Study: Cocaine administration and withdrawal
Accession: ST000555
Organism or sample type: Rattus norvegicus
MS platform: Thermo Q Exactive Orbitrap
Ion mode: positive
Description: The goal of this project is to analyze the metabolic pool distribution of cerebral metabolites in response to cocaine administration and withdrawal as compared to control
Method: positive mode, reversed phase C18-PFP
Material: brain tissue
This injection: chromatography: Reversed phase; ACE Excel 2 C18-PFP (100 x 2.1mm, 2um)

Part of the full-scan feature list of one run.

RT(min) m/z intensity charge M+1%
4.87 348.1 6.4e4 - -
4.87 219.1 6.1e4 - -
4.87 95.5 5.4e4 - -
4.87 934.4 3.8e4 - -
4.87 394.4 3.5e4 - -
4.87 404.1 3.3e4 - -
4.88 214.3 4.9e4 - -
4.88 218.1 4.7e4 - -
4.88 206.2 8.3e4 - -
4.88 284.1 5.2e4 - -
4.88 247.2 3.7e4 - -
4.90 172.3 6.7e4 - -
4.90 155.1 5.6e4 - -
4.90 207.0 4.3e4 - -
4.91 230.1 4.7e4 - -
4.91 86.4 3.8e4 - -
4.92 96.1 1.3e5 - -
4.92 935.9 4.3e4 - -
4.92 183.2 7.4e4 - -
4.92 343.7 6.2e4 - -
4.92 329.1 5.9e4 - -
4.92 327.1 5.7e4 - -
4.92 345.5 5.5e4 - -
4.93 262.1 5.0e4 - -
4.93 273.1 4.2e4 - -
4.93 310.3 3.8e4 - -
4.94 253.1 1.1e5 - -
4.94 374.8 1.0e5 1 37
4.94 270.1 8.7e4 - -
4.94 263.0 7.5e4 - -
4.94 293.1 5.8e4 - -
4.94 292.1 4.7e4 - -
4.94 405.0 4.6e4 - -
4.94 275.1 4.3e4 - -
4.94 447.2 3.8e4 - -
4.94 390.2 3.7e4 - -
4.94 407.2 3.6e4 - -
4.95 415.3 6.3e4 - -
4.95 113.2 3.3e4 - -
4.96 244.1 8.4e4 - -
4.96 160.4 4.7e4 - -
4.96 266.1 3.4e4 - -
4.97 505.5 5.8e4 1 35
4.97 268.2 6.2e4 - -
4.97 500.2 3.6e4 - -
4.99 201.0 7.9e4 - -
4.99 86.5 4.7e4 - -
4.99 350.2 4.0e4 - -
4.99 467.5 1.4e5 - -
4.99 451.1 8.0e4 - -
4.99 473.4 5.7e4 1 43
4.99 452.2 4.7e4 - -
5.00 498.1 1.2e5 1 39
5.00 248.0 8.0e4 - -
5.00 343.3 7.0e4 - -
5.00 338.2 6.3e4 - -
5.00 231.2 5.6e4 - -
5.00 394.2 3.7e4 - -
5.01 165.0 1.4e5 - -
5.01 250.1 5.3e4 - -
5.02 304.0 6.2e4 - -
5.02 214.2 3.6e4 - -
5.03 326.5 1.5e5 - -
5.03 232.1 1.4e5 - -
5.03 264.0 9.2e4 - -
5.03 215.2 7.6e4 - -
5.03 269.1 7.4e4 - -
5.03 327.5 6.4e4 - -
5.04 196.8 1.4e5 - -
5.04 221.2 5.4e4 - -
5.04 340.3 5.1e4 - -
5.04 255.1 3.7e4 - -
5.04 286.1 3.6e4 - -
5.05 254.1 7.5e4 - -
5.05 294.2 7.4e4 - -
5.05 258.0 6.6e4 - -
5.05 332.2 5.9e4 - -
5.05 237.2 5.4e4 - -
5.05 337.2 5.3e4 - -
5.05 287.1 5.0e4 - -
5.05 241.2 3.9e4 - -
5.05 291.1 3.3e4 - -
5.05 299.4 1.1e5 - -
5.05 195.0 7.5e4 - -
5.05 283.1 5.3e4 - -
5.05 398.3 5.3e4 - -
5.05 233.2 4.5e4 - -
5.06 366.3 4.3e4 - -
5.07 447.1 7.2e4 1 37
5.07 271.2 7.0e4 - -
5.07 598.7 5.0e4 1 45
5.07 295.1 4.2e4 - -
5.07 239.2 1.0e5 - -
5.07 563.3 3.9e4 - -
5.08 389.2 6.5e4 1 40
5.08 391.2 3.4e4 - -
5.09 334.0 1.2e5 - -
5.09 339.2 5.7e4 - -
5.09 105.1 5.3e4 - -
5.09 373.3 4.8e4 - -
5.09 284.0 1.4e5 1 30
5.09 368.4 5.6e4 - -
5.09 525.4 4.3e4 - -
5.09 503.3 4.0e4 - -
5.10 519.9 5.5e4 - -
5.10 194.3 3.4e4 - -
5.11 267.2 1.2e5 - -
5.11 454.1 9.1e4 - -
5.11 302.2 6.0e4 - -
5.11 459.3 3.8e4 - -
5.12 570.2 1.1e5 1 30
5.12 325.1 8.3e4 - -
5.12 268.4 6.2e4 - -
5.12 341.3 5.9e4 - -
5.12 545.4 5.2e4 - -
5.12 523.1 4.6e4 - -
5.12 538.1 4.1e4 - -
5.12 519.3 3.8e4 - -
5.12 216.2 6.7e4 - -
5.13 388.3 3.3e4 - -
5.14 228.5 1.5e5 - -
5.14 251.2 8.7e4 - -
5.14 276.1 4.5e4 - -
5.15 244.1 9.9e4 - -
5.15 259.2 4.3e4 - -
5.15 616.2 3.5e4 - -
5.15 265.2 6.2e4 - -
5.15 344.1 5.3e4 - -
5.15 243.1 5.0e4 - -
5.16 428.5 1.1e5 - -
5.16 646.8 3.8e4 - -
5.16 383.0 6.7e4 - -
5.16 377.1 4.7e4 - -
5.16 456.0 4.6e4 - -
5.16 648.3 4.2e4 1 64
5.16 241.2 3.6e4 - -
5.17 645.9 4.4e4 - -
5.17 598.4 3.8e4 1 47
5.17 322.3 3.6e4 - -
5.17 575.4 3.5e4 - -
5.18 331.4 7.6e4 - -
5.18 574.1 3.8e4 - -
5.18 213.2 3.7e4 - -
5.18 468.5 3.6e4 - -
5.18 294.0 7.7e4 - -
5.18 297.2 7.0e4 - -
5.18 296.2 5.7e4 - -
5.18 650.5 5.1e4 - -
5.18 320.2 4.3e4 - -
5.19 277.1 6.0e4 - -
5.19 613.0 4.5e4 - -
5.20 642.1 1.2e5 1 43
5.20 96.1 8.2e4 - -
5.20 617.5 3.5e4 - -
5.21 249.2 5.9e4 - -
5.21 343.2 5.5e4 - -
5.21 431.4 5.4e4 - -
5.21 456.6 5.3e4 - -
5.21 441.0 3.9e4 - -
5.21 457.4 3.8e4 - -
5.21 533.4 3.7e4 - -
5.21 409.3 3.6e4 - -
5.21 231.1 3.6e4 - -
5.21 281.2 3.9e4 - -
5.22 193.2 3.3e4 - -
5.23 359.9 9.3e4 - -
5.23 365.2 5.0e4 - -
5.23 591.1 3.4e4 - -
5.23 319.2 5.2e4 - -
5.24 284.0 1.4e5 - -
5.24 268.3 4.9e4 - -
5.24 255.2 4.3e4 - -
5.24 440.2 3.3e4 - -
5.25 423.4 3.7e4 - -
5.26 461.3 9.2e4 1 34
5.26 420.1 7.1e4 - -
5.26 423.1 5.7e4 - -
5.26 463.2 5.4e4 - -
5.26 422.2 5.4e4 - -
5.26 429.3 4.9e4 - -
5.26 392.2 4.8e4 - -
5.26 425.2 4.4e4 - -
5.26 144.4 4.0e4 - -
5.27 301.2 1.1e5 - -
5.27 645.9 3.5e4 - -
5.27 219.2 6.8e4 - -
5.27 280.0 6.7e4 - -
5.27 299.2 6.3e4 - -
5.27 647.3 4.0e4 1 58
5.28 288.4 6.4e4 - -
5.28 149.1 5.4e4 - -
5.28 338.0 4.6e4 - -
5.28 191.2 4.0e4 - -
5.29 538.2 5.4e4 - -
5.29 272.1 5.1e4 - -
5.29 271.2 3.5e4 - -
5.30 399.3 5.5e4 - -
5.30 274.2 3.7e4 - -
5.32 340.1 1.0e5 1 36
5.32 345.2 5.4e4 - -
5.32 619.7 4.5e4 - -
5.32 523.9 4.4e4 - -
5.32 358.2 3.5e4 - -
5.32 310.2 5.3e4 - -
5.32 264.1 4.2e4 - -
5.32 893.3 3.5e4 - -
5.33 273.1 6.7e4 - -
5.33 612.3 3.3e4 - -
5.34 295.2 5.8e4 - -
5.34 620.9 3.6e4 - -
5.35 257.1 9.7e4 - -
5.35 718.1 6.3e4 - -
5.35 403.1 3.4e4 - -
5.35 881.7 3.3e4 - -
5.35 662.3 7.1e4 1 52
5.35 288.2 6.2e4 - -
5.35 551.8 5.7e4 - -
5.35 293.2 3.7e4 - -
5.35 357.3 3.4e4 - -
5.35 596.5 3.3e4 - -
5.36 550.8 9.7e4 - -
5.36 309.3 5.7e4 - -
5.36 287.1 3.8e4 - -
5.37 312.3 5.1e4 - -
5.37 286.6 5.0e4 - -
5.37 400.2 4.3e4 - -
5.37 303.3 4.1e4 - -
5.37 297.2 3.6e4 - -
5.37 577.4 3.3e4 - -
5.37 298.2 3.3e4 - -
5.37 444.2 5.9e4 - -
5.37 638.3 5.9e4 - -
5.37 356.3 4.9e4 - -
5.37 610.3 4.8e4 - -
5.37 488.3 4.6e4 - -
5.37 532.3 4.3e4 - -
5.38 564.4 1.3e5 1 36
5.38 522.3 1.3e5 1 46
5.38 637.4 7.8e4 - -
5.38 289.3 6.5e4 - -
5.38 532.5 6.4e4 - -
5.38 660.4 3.3e4 - -
5.38 465.5 3.3e4 - -
5.39 533.5 9.0e4 1 56
5.39 491.5 6.7e4 - -
5.39 289.0 5.2e4 - -
5.39 499.5 4.4e4 - -
5.39 237.2 3.9e4 - -
5.39 471.3 3.6e4 - -
5.39 236.4 1.1e5 - -
5.39 497.2 9.9e4 - -
5.39 244.1 8.4e4 - -
5.39 464.2 7.9e4 - -
5.39 535.2 7.8e4 - -
5.39 228.4 7.3e4 - -
5.39 548.1 6.8e4 1 42
5.39 245.2 5.3e4 - -
5.39 254.3 5.2e4 - -
5.39 541.3 5.0e4 - -
5.39 540.2 4.7e4 - -
5.39 627.5 4.1e4 - -
5.39 537.2 4.1e4 - -
5.39 615.4 3.9e4 - -
5.39 470.3 3.9e4 - -
5.39 907.6 3.7e4 - -
5.40 518.4 1.1e5 1 31
5.40 476.2 1.0e5 1 29
5.40 498.3 7.1e4 - -
5.40 536.2 5.6e4 - -
5.40 342.2 4.9e4 - -
5.40 464.4 4.8e4 - -
5.41 96.4 8.4e4 - -
5.41 614.4 5.1e4 - -
5.42 373.3 8.3e4 1 31
5.43 516.4 1.1e5 1 49
5.43 474.3 7.2e4 1 39
5.43 664.2 5.9e4 - -
5.43 515.6 4.1e4 - -
5.43 274.9 4.1e4 - -
5.43 268.9 4.0e4 - -
5.44 101.2 1.3e5 - -
5.44 318.1 1.3e5 1 26
5.44 316.2 6.2e4 - -
5.44 283.2 5.0e4 - -
5.44 480.4 4.0e4 - -
5.44 535.7 3.7e4 - -
5.44 261.2 3.4e4 - -
5.44 445.3 3.4e4 - -
5.44 317.2 3.3e4 - -
5.44 714.3 1.5e5 1 50
5.44 719.5 8.3e4 - -
5.44 645.6 4.5e4 - -
5.44 611.3 4.3e4 - -
5.44 586.5 3.4e4 - -
5.45 167.1 7.7e4 - -
5.45 689.3 6.3e4 - -
5.45 678.4 5.6e4 1 65
5.45 722.5 4.9e4 1 60
5.45 766.3 3.8e4 1 66
5.45 329.5 3.7e4 - -
5.45 811.5 3.6e4 - -
5.45 603.4 3.5e4 - -
5.45 596.4 3.4e4 - -
5.46 634.4 7.0e4 - -
5.46 639.5 5.1e4 - -
5.46 551.5 4.9e4 - -
5.46 635.4 4.7e4 - -
5.46 546.4 1.0e5 1 44
5.46 590.4 8.3e4 1 53
5.46 414.3 7.6e4 - -
5.46 322.3 3.8e4 - -
5.47 419.4 8.2e4 1 32
5.47 458.3 7.3e4 1 48
5.47 463.4 6.7e4 - -
5.47 282.5 6.6e4 - -
5.47 267.1 3.7e4 - -
5.47 550.2 3.4e4 - -
5.47 526.3 3.3e4 - -
5.47 955.2 1.1e5 1 40
5.47 377.5 9.5e4 - -
5.47 288.8 6.0e4 - -
5.47 288.0 6.0e4 - -
5.47 996.8 5.6e4 1 97
5.47 595.5 4.6e4 - -
5.47 460.5 3.7e4 - -
5.47 690.5 3.3e4 - -
5.47 510.3 3.3e4 - -
5.48 377.3 9.4e4 - -
5.48 620.2 3.8e4 - -
5.48 982.1 3.5e4 - -
5.49 280.2 9.8e4 - -
5.49 264.4 9.2e4 - -
5.49 607.3 8.1e4 - -
5.49 569.2 7.7e4 - -
5.49 605.4 7.6e4 - -
5.49 606.2 6.6e4 - -
5.49 469.4 5.7e4 - -
5.49 570.3 5.1e4 - -
5.49 265.3 3.5e4 - -
5.49 281.3 6.3e4 - -
5.50 353.2 1.2e5 - -
5.50 726.7 7.9e4 - -
5.50 454.2 3.6e4 - -
5.50 616.4 3.5e4 - -
5.51 200.3 3.3e4 - -
5.51 429.4 3.5e4 - -
5.52 546.4 4.7e4 - -
5.53 661.3 8.5e4 1 60
5.53 613.5 3.9e4 - -
5.53 433.2 3.6e4 - -
5.53 493.2 3.6e4 - -
5.53 600.2 3.4e4 - -
5.54 332.1 1.4e5 - -
5.54 664.4 1.1e5 1 43
5.54 502.4 1.0e5 - -
5.54 663.4 8.9e4 - -
5.54 609.4 6.5e4 - -
5.54 604.4 3.7e4 - -
5.54 685.5 3.7e4 - -
5.54 682.1 3.6e4 - -
5.54 160.4 3.5e4 - -
5.54 420.2 1.1e5 1 39
5.54 641.6 1.0e5 - -
5.54 425.4 9.1e4 1 40
5.54 329.2 7.0e4 - -
5.54 114.2 4.5e4 - -
5.54 722.4 4.1e4 - -
5.54 598.2 3.6e4 - -
5.55 518.4 9.8e4 1 45
5.55 454.2 8.9e4 - -
5.55 728.3 3.7e4 1 66
5.56 778.2 1.2e5 1 67
5.56 315.1 6.7e4 - -
5.56 288.6 6.4e4 - -
5.56 292.2 4.4e4 - -
5.56 336.3 4.1e4 - -
5.56 476.4 3.7e4 - -
5.56 379.3 1.5e5 1 37
5.56 330.1 7.1e4 - -
5.56 776.7 4.1e4 - -
5.56 457.8 3.3e4 - -
5.57 442.3 4.3e4 - -
5.57 303.3 9.2e4 - -
5.57 638.3 8.4e4 - -
5.57 981.1 6.2e4 - -
5.57 692.4 3.8e4 - -
5.57 789.8 3.3e4 - -
5.58 325.3 1.2e5 1 31
5.58 636.2 1.2e5 1 61
5.58 308.5 7.2e4 - -
5.58 677.9 5.9e4 - -
5.58 639.3 5.8e4 - -
5.58 270.4 3.8e4 - -
5.58 512.4 3.6e4 - -
5.59 730.6 1.5e5 1 35
5.59 729.7 8.9e4 - -
5.59 934.7 3.4e4 - -
5.59 304.3 3.3e4 - -
5.59 510.4 4.5e4 - -
5.59 505.5 3.9e4 - -
